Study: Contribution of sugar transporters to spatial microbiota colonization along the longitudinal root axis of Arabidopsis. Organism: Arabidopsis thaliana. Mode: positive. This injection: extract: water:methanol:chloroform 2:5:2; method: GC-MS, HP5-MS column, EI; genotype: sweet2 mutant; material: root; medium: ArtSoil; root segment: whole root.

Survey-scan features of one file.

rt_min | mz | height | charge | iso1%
8.28 | 180.1 | 2.1e4 | 1 | 16
8.28 | 131.1 | 6.1e4 | 1 | 13
8.32 | 135.0 | 2.7e4 | 1 | 17
8.32 | 179.0 | 5.6e4 | - | -
8.32 | 105.0 | 2.9e4 | - | -
8.42 | 91.0 | 3.1e4 | 1 | 9
8.42 | 65.1 | 2.2e4 | - | -
8.42 | 175.1 | 7.4e5 | 1 | 14
8.42 | 190.1 | 1.4e5 | 1 | 16
8.42 | 66.1 | 1.9e4 | - | -
8.42 | 115.0 | 1.8e4 | - | -
8.42 | 80.0 | 1.8e4 | - | -
8.45 | 85.1 | 4.0e4 | 1 | 9
8.45 | 71.1 | 2.8e4 | - | -
8.46 | 201.1 | 3.5e4 | 1 | 16
8.46 | 117.0 | 2.1e4 | - | -
8.50 | 131.0 | 2.8e4 | - | -
8.52 | 84.1 | 2.6e4 | - | -
8.57 | 174.1 | 3.8e5 | 1 | 19
8.57 | 73.1 | 8.7e4 | 1 | 10
8.57 | 100.1 | 3.9e4 | - | -
8.57 | 86.0 | 3.4e4 | - | -
8.62 | 158.1 | 7.9e4 | 1 | 15
8.64 | 71.1 | 6.5e4 | - | -
8.64 | 85.1 | 5.4e4 | 1 | 9
8.65 | 218.1 | 3.4e4 | - | -
8.65 | 205.1 | 2.0e5 | 1 | 23
8.65 | 117.0 | 7.9e4 | 1 | 17
8.65 | 103.0 | 6.6e4 | - | -
8.65 | 87.0 | 1.8e4 | - | -
8.66 | 299.1 | 8.4e6 | - | -
8.66 | 301.1 | 2.0e6 | 1 | 18
8.66 | 73.1 | 1.7e6 | 1 | 9
8.66 | 207.0 | 6.9e5 | 1 | 21
8.66 | 147.1 | 5.2e5 | 1 | 16
8.66 | 133.0 | 5.0e5 | 1 | 17
8.66 | 193.0 | 4.8e5 | 1 | 18
8.66 | 135.0 | 1.8e5 | 1 | 13
8.66 | 131.0 | 1.4e5 | - | -
8.66 | 151.0 | 9.8e4 | 1 | 11
8.66 | 221.1 | 9.2e4 | 1 | 22
8.66 | 115.0 | 7.1e4 | - | -
8.66 | 119.0 | 6.8e4 | - | -
8.66 | 177.0 | 5.7e4 | - | -
8.66 | 137.0 | 5.6e4 | 1 | 12
8.66 | 179.0 | 5.3e4 | 1 | 23
8.66 | 77.0 | 3.7e4 | - | -
8.66 | 105.0 | 3.3e4 | - | -
8.66 | 132.1 | 2.8e4 | - | -
8.66 | 163.0 | 2.6e4 | 1 | 21
8.66 | 166.9 | 2.4e4 | 1 | 13
8.66 | 197.0 | 1.9e4 | 1 | 13
8.66 | 300.1 | 3.6e6 | - | -
8.66 | 314.1 | 2.8e6 | 1 | 26
8.66 | 283.0 | 8.4e5 | 1 | 24
8.66 | 191.0 | 3.9e5 | 1 | 21
8.66 | 211.0 | 3.5e5 | 1 | 15
8.66 | 225.0 | 3.2e5 | 1 | 18
8.66 | 189.0 | 1.2e5 | 1 | 23
8.66 | 227.0 | 1.1e5 | 1 | 15
8.66 | 269.0 | 1.0e5 | 1 | 22
8.66 | 181.0 | 6.9e4 | 1 | 13
8.66 | 121.0 | 4.6e4 | 1 | 10
8.66 | 253.0 | 4.6e4 | 1 | 23
8.66 | 165.0 | 4.6e4 | 1 | 20
8.66 | 267.0 | 4.2e4 | 1 | 27
8.66 | 255.0 | 3.7e4 | 1 | 19
8.73 | 71.1 | 1.8e4 | - | -
8.79 | 183.0 | 1.7e4 | - | -
8.83 | 180.0 | 2.5e4 | 1 | 17
8.87 | 158.1 | 5.5e4 | 1 | 15
8.90 | 102.1 | 2.0e4 | - | -
8.91 | 142.1 | 2.5e4 | 1 | 17
9.02 | 174.1 | 5.0e4 | 1 | 21
9.03 | 147.0 | 3.4e5 | 1 | 16
9.03 | 73.1 | 7.7e4 | 1 | 10
9.04 | 247.1 | 4.0e4 | - | -
9.09 | 341.0 | 6.3e4 | 1 | 34
9.09 | 429.1 | 3.0e4 | 1 | 45
9.14 | 71.1 | 3.0e4 | - | -
9.14 | 85.1 | 2.2e4 | - | -
9.38 | 245.0 | 2.3e4 | 1 | 19
9.51 | 73.1 | 5.6e4 | 1 | 11
9.51 | 215.1 | 5.1e4 | 1 | 17
9.51 | 145.1 | 4.0e5 | 1 | 10
9.51 | 115.1 | 3.9e5 | 1 | 9
9.51 | 97.1 | 3.6e5 | 1 | 9
9.51 | 127.1 | 2.1e5 | - | -
9.51 | 129.1 | 1.5e5 | 1 | 11
9.51 | 69.1 | 1.1e5 | - | -
9.51 | 111.1 | 8.5e4 | 1 | 11
9.51 | 128.1 | 7.9e4 | - | -
9.51 | 109.1 | 7.6e4 | - | -
9.51 | 72.1 | 4.9e4 | - | -
9.51 | 87.1 | 3.1e4 | 1 | 9
9.51 | 85.1 | 2.8e4 | - | -
9.51 | 95.1 | 1.7e4 | - | -
9.52 | 71.1 | 4.6e4 | - | -
9.52 | 83.1 | 3.5e4 | - | -
9.52 | 201.2 | 2.8e4 | 1 | 16
